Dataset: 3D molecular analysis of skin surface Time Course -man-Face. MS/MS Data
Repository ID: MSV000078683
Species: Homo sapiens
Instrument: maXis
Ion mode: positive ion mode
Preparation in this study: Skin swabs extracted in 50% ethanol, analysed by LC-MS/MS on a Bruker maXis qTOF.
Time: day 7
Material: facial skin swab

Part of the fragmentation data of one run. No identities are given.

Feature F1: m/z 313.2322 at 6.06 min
over 20%:
313.233 289.140 282.278 198.854 247.093 271.134 277.211 296.235 298.319 295.261 299.025 141.001
up to 20%:
297.890 209.147 311.132 254.189

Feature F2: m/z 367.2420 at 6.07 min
over 20%:
367.245 365.233 365.140 351.276 285.262 151.139 310.143 365.206 365.275 161.133 327.203 325.125 247.249
up to 20%:
328.194 299.214 249.093 255.164 328.158 122.017 162.878 365.172 213.158 347.292 331.247 301.173 300.889 282.803 343.129

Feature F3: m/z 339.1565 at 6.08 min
over 20%:
339.158 142.936 319.234 337.104 299.200 303.162 141.141 104.063 301.205 305.196 269.204 236.172 337.180
up to 20%:
150.064 195.862 263.978

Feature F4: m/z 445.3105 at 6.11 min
over 20%:
445.315
up to 20%:
411.939 320.238 322.339 409.125 247.165 443.217 275.117 387.130 331.048 443.336 409.765 182.156 410.273 381.348 336.703 133.122

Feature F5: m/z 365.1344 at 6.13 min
over 20%:
365.134 299.164
up to 20%:
261.997 290.326 322.210 170.029 263.206 233.196 326.145 163.978 348.294 126.899 249.077 363.220 259.926 363.269 163.863 289.855 317.210 308.851 327.159 296.966 349.279 197.132 300.165

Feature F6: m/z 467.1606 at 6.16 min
over 20%:
399.178 400.179 465.242
up to 20%:
434.759 464.243 142.944 140.067 283.184 432.931 453.207 132.102 465.169 316.045 385.290 308.868 401.164 407.202 182.166 303.151 403.324 417.695

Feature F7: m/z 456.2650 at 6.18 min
over 20%:
456.264 319.291 425.209 142.967
up to 20%:
226.153 255.144 373.194 410.175 243.278 225.152 155.069 194.020 417.097 369.158 439.177 271.143 223.122 437.177 393.191 237.219 191.169 399.173 439.361 351.152 189.056 245.821 413.168 453.291

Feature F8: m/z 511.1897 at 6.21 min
over 20%:
443.204
up to 20%:
444.214 130.010 399.189 294.239 243.930 358.274 142.938 461.228 389.981 117.936 431.243 445.120 455.361 336.359 285.143 331.225 254.852 275.015 353.263 453.155 289.211 443.094 508.309 291.191 444.296 445.192 235.884

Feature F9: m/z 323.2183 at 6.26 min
over 20%:
323.219
up to 20%:
201.086 189.048 321.232 229.271 170.034 321.150 117.060 321.190 214.118 300.937 311.304 114.963 185.020 203.183 285.137 321.104 320.302 230.913 279.010

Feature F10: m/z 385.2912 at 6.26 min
over 20%:
385.288 338.114 339.181 333.282 313.266 310.377 267.222
up to 20%:
383.235 383.274 383.196 273.140 270.967 383.730

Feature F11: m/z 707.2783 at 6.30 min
over 20%:
365.138 366.139
up to 20%:
367.140 309.197 603.034 695.845 369.165 289.090 334.650 517.786 642.440 671.893 536.180 687.381 364.157 627.465 602.682 358.660 482.228 264.759 393.247 405.337 613.144 227.128 366.093 583.853 418.298 695.419

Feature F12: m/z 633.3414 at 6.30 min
over 20%:
339.157 340.160 341.140 342.163 142.940 365.142 144.935 177.218 562.644 532.252 495.283 288.190 126.156
up to 20%:
531.237 366.116 481.210 307.220 339.063 407.163 165.096 487.234 275.160 318.211 313.168 357.166 293.134 555.327 590.393

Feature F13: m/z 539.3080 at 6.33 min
over 20%:
539.306
up to 20%:
227.198 515.239 528.314 537.329 521.061 429.740 333.915 518.783 252.118 346.658 415.242 448.769 480.472 339.162 473.782 514.964 407.145 461.245 296.144 514.625 134.958 205.018 439.299 536.272 517.487 467.202 537.402

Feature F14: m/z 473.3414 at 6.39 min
over 20%:
473.342
up to 20%:
155.100 458.009 436.368 407.216 383.178 470.958 335.128 462.286 384.258 133.980 339.148 227.203 298.275 455.745 438.274 257.232 319.192 390.144 397.300 409.130 277.132 404.137 407.140 392.183 192.085 355.786 406.292

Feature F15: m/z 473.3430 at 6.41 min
over 20%:
473.347
up to 20%:
470.220 339.152 335.048 305.165 417.668 392.144 420.373 433.152 135.000 357.275 244.136 389.252 407.147 410.145 340.160 471.446 409.198 471.286 341.156 357.922 142.937 305.124

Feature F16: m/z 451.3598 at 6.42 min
over 20%:
339.155 177.115 283.171 383.205 133.083 228.200 340.366 184.044 231.801 104.871 213.217 313.134 257.238 239.158 407.368 419.203 448.382 449.284 227.201 449.217 245.154 301.273 384.203 449.251 315.197 355.212 363.296 410.157

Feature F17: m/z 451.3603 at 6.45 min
over 20%:
133.085 284.184 169.196 301.282 449.270 255.186 382.119 257.241 296.336 383.224 339.162 371.161 177.112 178.109 255.788 381.125 258.241 341.207 213.222 257.823 283.159 257.730 302.013 257.002
up to 20%:
316.187 257.161 130.974

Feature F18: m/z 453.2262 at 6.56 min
over 20%:
453.228
up to 20%:
402.259 402.762 403.264 98.857 341.130 283.124 391.245 375.205 451.306 450.713 221.144 358.015 403.311 221.079 381.232 330.223 386.699 387.686 395.370 413.274 117.088 343.199 380.249 444.752 276.201 255.142 323.251

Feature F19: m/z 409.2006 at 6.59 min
over 20%:
409.205
up to 20%:
274.170 358.231 375.223 166.082 359.236 359.281 263.148 210.106 316.802 358.723 224.946 346.243 407.178 393.350 188.105 309.183 341.213 204.063 183.949 243.154 291.177 372.230 407.280 195.058 311.247 406.198 285.164

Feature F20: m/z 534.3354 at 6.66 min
over 20%:
534.334 497.256 531.365 508.952 516.722 276.142 523.349 240.107 397.093 419.300 431.223 505.303 135.072 531.854 271.161 294.219 136.905 291.117 375.247 532.332 513.321 498.264 531.324 228.973 269.985 532.369
up to 20%:
425.132 371.252

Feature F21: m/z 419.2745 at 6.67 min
over 20%:
419.276
up to 20%:
353.160 387.177 293.206 384.694 350.221 348.859 292.198 417.222 417.344 338.129 393.709 199.096 329.927 334.152 339.173 362.181 377.174 415.506 417.305 385.045 201.069 308.257 311.122 380.730 201.174 202.168 218.939

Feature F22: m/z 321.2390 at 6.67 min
over 20%:
321.240 319.224
up to 20%:
225.176 78.961 319.184 229.081 195.100 214.008 84.983 196.077 221.035 275.193 299.126 88.889 166.881 233.817 281.118 185.941 319.380 277.218 319.316

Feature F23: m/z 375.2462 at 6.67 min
over 20%:
238.905 342.244 317.207 312.176 303.200 319.213 343.995 334.013 147.080 297.244 372.348 240.153 176.154 333.130 333.294 110.974 373.273 280.922

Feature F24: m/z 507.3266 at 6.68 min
over 20%:
507.329
up to 20%:
504.110 468.296 504.825 261.784 296.168 505.310 293.216 504.964 327.203 505.210 272.171 281.719 475.751 439.157 271.151 504.856 235.137 155.072 263.245 122.962 202.115 299.124 363.151 475.251 418.233 421.381 476.250

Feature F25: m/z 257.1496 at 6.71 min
over 20%:
215.199 257.146
up to 20%:
179.182 163.158 164.940 233.219 87.979 116.987 95.086 197.202 242.159 98.089 217.211 181.161 134.967 137.133 195.103 196.213 216.200 210.161 220.213 255.122

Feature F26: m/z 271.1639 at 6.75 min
over 20%:
271.163
up to 20%:
243.201 225.131 95.086 165.170 210.184 245.185 129.092 190.141

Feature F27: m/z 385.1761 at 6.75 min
over 20%:
383.185 385.178
up to 20%:
270.335 272.167 372.707 230.161 264.752 303.276 342.218 375.370 315.182 318.204 224.806 383.321 222.107 273.196 346.221 76.972 305.019 181.056 303.668 382.254 356.360 328.226

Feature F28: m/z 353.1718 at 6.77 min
over 20%:
353.172
up to 20%:
351.212 297.835 293.202 351.277 351.222 197.814 332.304 351.267 131.864 182.046 262.225 351.237 194.122 138.058 165.111 306.118 143.940 271.121 338.345 282.776 142.937 331.284 350.288 194.056 350.195 288.927 324.860

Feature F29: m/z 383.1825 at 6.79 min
over 20%:
383.186
up to 20%:
380.762 381.190 142.942 340.168 107.069 203.186 300.283 299.197 343.229 273.170 284.275 289.167 381.357 345.227 298.726 341.218 381.297 240.913 325.219 254.316 245.784 308.191 88.880 232.062 234.146 253.153 365.173

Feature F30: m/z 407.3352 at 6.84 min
over 20%:
407.332 133.085 239.146 319.283
up to 20%:
341.260 257.245 195.119 169.196 133.117 352.250 177.115 240.151 241.162 298.250 339.255 270.272 383.176 245.156 364.323 281.211 363.287 221.138 271.163 297.240 228.752 297.213 258.240 221.798
